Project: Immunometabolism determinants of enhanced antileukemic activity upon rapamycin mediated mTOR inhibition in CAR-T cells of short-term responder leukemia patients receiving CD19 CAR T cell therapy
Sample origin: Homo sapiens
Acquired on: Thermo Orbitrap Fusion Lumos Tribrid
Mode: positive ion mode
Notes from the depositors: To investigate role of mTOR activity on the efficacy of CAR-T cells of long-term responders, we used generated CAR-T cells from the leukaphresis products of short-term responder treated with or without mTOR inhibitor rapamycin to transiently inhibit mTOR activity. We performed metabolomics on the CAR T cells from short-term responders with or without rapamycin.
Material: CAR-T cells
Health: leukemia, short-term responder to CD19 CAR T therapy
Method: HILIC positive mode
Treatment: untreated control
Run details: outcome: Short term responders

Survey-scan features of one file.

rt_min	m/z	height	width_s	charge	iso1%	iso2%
5.17	843.666	2.7e5	14	-	-	-
5.17	134.096	2.3e5	17	-	-	-
5.17	800.652	2.0e5	29	-	-	-
5.17	218.154	1.6e5	18	-	-	-
5.17	89.844	1.3e5	12	-	-	-
5.18	826.630	1.6e5	17	-	-	-
5.18	153.139	1.4e5	9	-	-	-
5.19	81.045	8.6e5	7	-	-	-
5.19	798.634	6.6e5	24	-	-	-
5.19	203.220	1.7e5	28	-	-	-
5.19	141.066	1.4e5	14	-	-	-
5.21	774.543	1.0e6	15	1	55	-
5.21	424.364	1.6e5	30	-	-	-
5.22	797.587	3.5e5	11	-	-	-
5.22	783.609	1.7e5	19	-	-	-
5.22	759.608	1.4e5	8	-	-	-
5.23	364.142	1.6e5	12	-	-	-
5.24	123.092	1.4e5	28	-	-	-
5.24	702.213	1.3e5	5	-	-	-
5.24	392.292	2.0e5	14	-	-	-
5.24	103.134	1.7e5	6	-	-	-
5.24	811.669	1.7e5	6	-	-	-
5.24	804.553	1.5e5	11	-	-	-
5.24	262.192	1.5e5	9	-	-	-
5.24	803.671	1.4e5	5	-	-	-
5.24	165.139	1.4e5	3	-	-	-
5.25	484.282	2.6e5	11	-	-	-
5.25	756.587	2.2e5	6	-	-	-
5.25	762.546	2.1e5	12	-	-	-
5.25	162.066	1.7e5	38	-	-	-
5.25	512.416	1.6e5	4	-	-	-
5.25	612.543	1.5e5	12	-	-	-
5.25	109.065	1.4e5	15	-	-	-
5.25	703.540	1.4e5	10	-	-	-
5.26	139.123	7.8e5	19	-	-	-
5.26	114.068	2.2e5	16	-	-	-
5.26	394.353	1.7e5	27	-	-	-
5.26	388.254	1.7e5	10	-	-	-
5.26	199.180	1.6e5	3	-	-	-
5.27	780.589	1.3e6	21	1	46	-
5.27	178.287	4.0e5	6	-	-	-
5.27	74.098	2.5e5	6	-	-	-
5.27	214.253	1.8e5	23	-	-	-
5.27	795.571	1.8e5	26	-	-	-
5.28	102.131	8.7e5	25	-	-	-
5.28	611.540	2.9e5	16	-	-	-
5.28	802.668	2.0e5	15	-	-	-
5.28	272.186	1.8e5	5	-	-	-
5.28	290.160	1.4e5	5	-	-	-
5.29	99.055	1.1e6	7	-	-	-
5.29	139.123	8.2e5	7	-	-	-
5.29	100.076	7.8e5	19	-	-	-
5.29	203.220	1.6e5	8	-	-	-
5.29	665.461	1.5e5	5	-	-	-
5.30	102.133	2.9e5	12	-	-	-
5.30	115.063	2.5e5	19	-	-	-
5.30	123.055	1.3e5	2	-	-	-
5.31	102.132	6.1e5	17	-	-	-
5.31	817.649	4.0e5	21	-	-	-
5.31	343.296	1.3e5	4	-	-	-
5.32	254.018	1.6e5	21	-	-	-
5.32	372.101	1.5e5	8	-	-	-
5.32	115.075	1.4e5	8	-	-	-
5.33	99.055	1.2e6	6	-	-	-
5.33	102.123	2.6e5	5	-	-	-
5.33	361.274	2.5e5	26	-	-	-
5.33	739.547	2.1e5	18	-	-	-
5.33	362.326	2.1e5	12	-	-	-
5.33	648.462	1.9e5	14	-	-	-
5.33	787.670	1.7e5	5	-	-	-
5.33	276.196	1.7e5	9	-	-	-
5.33	701.559	1.6e5	5	-	-	-
5.33	299.062	1.6e5	10	-	-	-
5.33	284.331	1.4e5	5	-	-	-
5.33	83.618	1.4e5	13	-	-	-
5.34	780.553	6.1e5	15	-	-	-
5.34	609.524	2.5e5	20	-	-	-
5.34	86.952	2.1e5	16	-	-	-
5.34	224.176	2.1e5	7	-	-	-
5.34	758.606	2.0e5	22	-	-	-
5.34	128.107	1.7e5	19	-	-	-
5.34	765.562	1.7e5	5	-	-	-
5.34	196.126	1.4e5	43	-	-	-
5.35	772.621	1.3e6	25	-	-	-
5.35	716.559	9.1e5	21	-	-	-
5.35	799.603	2.7e5	21	-	-	-
5.35	793.557	2.0e5	6	-	-	-
5.35	214.988	1.9e5	9	-	-	-
5.35	256.175	1.5e5	7	-	-	-
5.37	742.574	3.0e5	20	-	-	-
5.37	731.608	1.4e5	9	-	-	-
5.38	774.637	1.6e6	17	-	-	-
5.38	773.625	5.9e5	27	-	-	-
5.38	781.556	3.1e5	18	-	-	-
5.39	749.531	1.6e6	14	-	-	-
5.39	800.615	1.0e6	17	-	-	-
5.39	740.557	2.1e5	24	-	-	-
5.39	776.645	1.9e5	22	-	-	-
5.39	102.135	1.4e5	10	-	-	-
5.39	336.202	1.4e5	7	-	-	-
5.39	100.112	1.3e5	11	-	-	-
5.40	771.608	5.6e5	30	-	-	-
5.40	147.121	2.5e5	8	-	-	-
5.40	607.508	1.8e5	6	-	-	-
5.40	118.086	1.5e5	5	-	-	-
5.41	798.599	5.3e5	21	-	-	-
5.41	87.044	3.5e5	17	-	-	-
5.41	743.578	1.7e5	18	-	-	-
5.41	153.139	1.6e5	10	-	-	-
5.42	738.543	4.0e5	12	-	-	-
5.42	87.625	1.6e5	3	-	-	-
5.42	102.055	1.4e5	9	-	-	-
5.43	899.658	2.2e5	9	-	-	-
5.44	121.966	1.2e6	20	-	-	-
5.44	801.619	5.3e5	16	-	-	-
5.44	717.562	4.9e5	15	-	-	-
5.44	364.261	3.3e5	19	-	-	-
5.44	628.195	2.1e5	9	-	-	-
5.44	782.607	1.8e5	3	-	-	-
5.44	87.735	1.5e5	14	-	-	-
5.45	99.055	1.0e6	17	-	-	-
5.45	775.641	8.5e5	17	-	-	-
5.45	802.629	5.1e5	16	1	53	-
5.45	74.098	3.3e5	7	-	-	-
5.45	87.402	2.8e5	21	-	-	-
5.45	764.559	2.7e5	29	-	-	-
5.45	394.352	2.0e5	5	-	-	-
5.45	122.081	1.9e5	15	-	-	-
5.45	123.055	1.9e5	6	-	-	-
5.45	648.463	1.7e5	3	-	-	-
5.45	220.170	1.3e5	3	-	-	-
5.46	726.540	1.0e6	34	-	-	-
5.46	139.123	8.6e5	72	-	-	-
5.46	80.503	1.8e5	14	-	-	-
5.46	424.363	1.8e5	7	-	-	-
5.46	267.207	1.8e5	33	-	-	-
5.46	276.196	1.7e5	11	-	-	-
5.46	165.139	1.6e5	10	-	-	-
5.47	98.984	2.8e5	42	-	-	-
5.47	430.389	1.7e5	6	-	-	-
5.47	157.134	1.6e5	11	-	-	-
5.48	87.400	5.3e5	17	-	-	-
5.48	583.509	4.8e5	16	1	38	-
5.48	87.511	2.7e5	17	-	-	-
5.48	290.269	2.5e5	100	-	-	-
5.48	108.081	1.6e5	3	-	-	-
5.48	196.126	1.6e5	3	-	-	-
5.48	115.075	1.4e5	5	-	-	-
5.48	212.165	1.4e5	2	-	-	-
5.48	169.086	1.3e5	7	-	-	-
5.48	87.624	2.9e5	17	-	-	-
5.48	302.306	2.5e5	27	-	-	-
5.48	87.513	2.0e5	19	-	-	-
5.48	731.608	2.0e5	8	-	-	-
5.48	87.176	1.9e5	15	-	-	-
5.48	250.105	1.6e5	4	-	-	-
5.48	107.049	1.4e5	6	-	-	-
5.49	360.363	1.9e5	6	-	-	-
5.49	84.622	1.8e5	4	-	-	-
5.49	745.559	1.4e5	6	-	-	-
5.50	268.104	1.1e6	18	1	18	-
5.50	755.576	4.3e5	28	-	-	-
5.50	733.592	2.1e5	24	-	-	-
5.50	88.112	1.8e5	10	-	-	-
5.51	104.992	2.3e5	21	-	-	-
5.51	107.085	1.6e5	11	-	-	-
5.55	775.603	1.3e6	19	-	-	-
5.55	846.667	2.4e5	10	-	-	-
5.55	123.117	1.9e5	7	-	-	-
5.55	388.254	1.4e5	5	-	-	-
5.55	110.021	1.3e5	4	-	-	-
5.56	178.287	5.4e5	10	-	-	-
5.56	482.405	2.4e5	96	-	-	-
5.56	82.956	2.1e5	17	-	-	-
5.56	782.604	1.8e5	15	-	-	-
5.56	123.055	1.7e5	5	-	-	-
5.56	148.112	1.6e5	5	-	-	-
5.57	283.175	1.7e5	16	-	-	-
5.57	220.170	1.6e5	8	-	-	-
5.57	137.057	1.4e5	3	-	-	-
5.58	772.584	1.5e6	20	1	47	-
5.58	97.040	2.5e5	19	-	-	-
5.58	723.515	1.9e5	13	-	-	-
5.59	776.608	3.7e5	18	-	-	-
5.59	239.994	2.1e5	12	-	-	-
5.59	311.186	1.9e5	3	-	-	-
5.59	452.395	1.6e5	10	-	-	-
5.59	290.160	1.5e5	6	-	-	-
5.60	159.028	2.9e5	8	-	-	-
5.60	675.543	2.1e5	13	-	-	-
5.60	247.166	1.6e5	7	-	-	-
5.60	82.957	1.5e5	5	-	-	-
5.60	123.092	1.3e5	5	-	-	-
5.62	352.321	2.2e5	8	-	-	-
5.62	224.176	1.9e5	6	-	-	-
5.63	757.557	4.0e5	14	-	-	-
5.64	111.055	8.9e5	31	-	-	-
5.64	84.511	7.7e5	17	-	-	-
5.64	84.621	6.5e5	18	-	-	-
5.64	818.638	6.2e5	14	1	48	-
